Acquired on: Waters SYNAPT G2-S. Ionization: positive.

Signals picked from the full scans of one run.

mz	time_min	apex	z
149.017	7.10	2.5e2	-
158.955	7.10	2.0e2	-
197.123	7.10	2.0e2	-
163.034	7.10	1.6e2	-
229.102	7.10	1.3e2	-
181.930	7.11	2.8e2	-
192.141	7.11	1.9e2	-
273.130	7.11	1.6e2	-
109.095	7.11	1.5e2	-
151.916	7.12	3.3e2	-
177.122	7.12	2.3e2	-
183.094	7.12	2.3e2	-
144.976	7.12	1.9e2	-
172.107	7.12	1.6e2	-
117.928	7.12	1.4e2	-
92.959	7.12	1.4e2	-
548.376	7.13	4.1e2	-
219.051	7.13	3.8e2	-
114.963	7.13	2.4e2	-
268.908	7.13	2.2e2	-
105.947	7.13	1.0e2	-
247.890	7.13	9.6e1	-
138.958	7.17	1.6e2	-
231.120	7.17	1.5e2	-
539.281	7.17	1.4e2	-
186.999	7.17	7.9e1	-
161.091	7.19	1.8e2	-
534.325	7.19	1.4e2	-
154.977	7.19	1.2e2	-
199.176	7.19	1.4e2	-
125.980	7.20	2.9e2	-
214.138	7.20	2.4e2	-
199.144	7.20	2.0e2	-
199.092	7.21	2.7e2	-
145.030	7.21	2.6e2	-
281.097	7.21	2.3e2	-
111.961	7.21	2.0e2	-
135.074	7.21	1.7e2	-
413.275	7.23	3.7e2	-
137.957	7.23	3.2e2	-
231.116	7.24	2.6e2	-
114.958	7.24	2.1e2	-
279.863	7.24	1.6e2	-
166.953	7.24	1.4e2	-
293.107	7.24	1.2e2	-
569.326	7.25	4.5e2	1
547.343	7.25	2.7e2	-
317.048	7.25	2.4e2	-
197.123	7.25	2.0e2	-
167.911	7.25	1.5e2	-
91.048	7.26	9.9e1	-
161.006	7.27	2.3e2	-
239.087	7.27	2.1e2	-
187.120	7.27	1.4e2	-
233.070	7.27	1.1e2	-
115.958	7.28	2.2e2	-
109.963	7.28	2.0e2	-
225.106	7.28	1.2e2	-
183.090	7.28	1.1e2	-
122.053	7.28	1.1e2	-
131.923	7.30	2.5e2	-
124.081	7.30	2.2e2	-
140.992	7.30	2.0e2	-
124.949	7.30	1.8e2	-
144.075	7.30	1.3e2	-
118.058	7.30	9.5e1	-
268.909	7.31	2.8e2	-
250.114	7.31	2.2e2	-
195.117	7.31	1.1e2	-
102.006	7.33	4.6e2	-
216.126	7.33	4.1e2	-
118.079	7.33	1.9e2	-
138.958	7.33	1.9e2	-
199.147	7.33	1.6e2	-
629.333	7.34	1.4e2	-
309.937	7.34	7.8e1	-
181.103	7.38	2.2e2	-
174.008	7.38	1.8e2	-
287.146	7.38	1.6e2	-
271.149	7.38	1.4e2	-
194.112	7.40	3.8e2	-
190.929	7.40	2.8e2	-
177.123	7.40	1.2e2	-
219.054	7.43	2.6e2	-
172.103	7.43	1.9e2	-
171.092	7.43	1.4e2	-
652.433	7.44	4.4e2	-
184.881	7.44	1.8e2	-
170.972	7.44	1.8e2	-
97.984	7.44	1.3e2	-
211.090	7.44	1.2e2	-
259.148	7.46	2.1e2	-
209.924	7.46	2.0e2	-
97.955	7.46	2.0e2	-
161.006	7.46	1.6e2	-
258.883	7.46	1.6e2	-
130.002	7.46	1.4e2	-
252.022	7.47	2.1e2	-
222.956	7.47	2.0e2	-
429.250	7.47	1.2e2	-
